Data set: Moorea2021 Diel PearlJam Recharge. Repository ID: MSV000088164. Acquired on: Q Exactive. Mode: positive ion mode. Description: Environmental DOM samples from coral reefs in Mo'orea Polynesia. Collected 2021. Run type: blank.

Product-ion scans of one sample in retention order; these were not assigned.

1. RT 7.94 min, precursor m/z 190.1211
190.123 100, 119.049 21, 105.034 19, 87.348 4
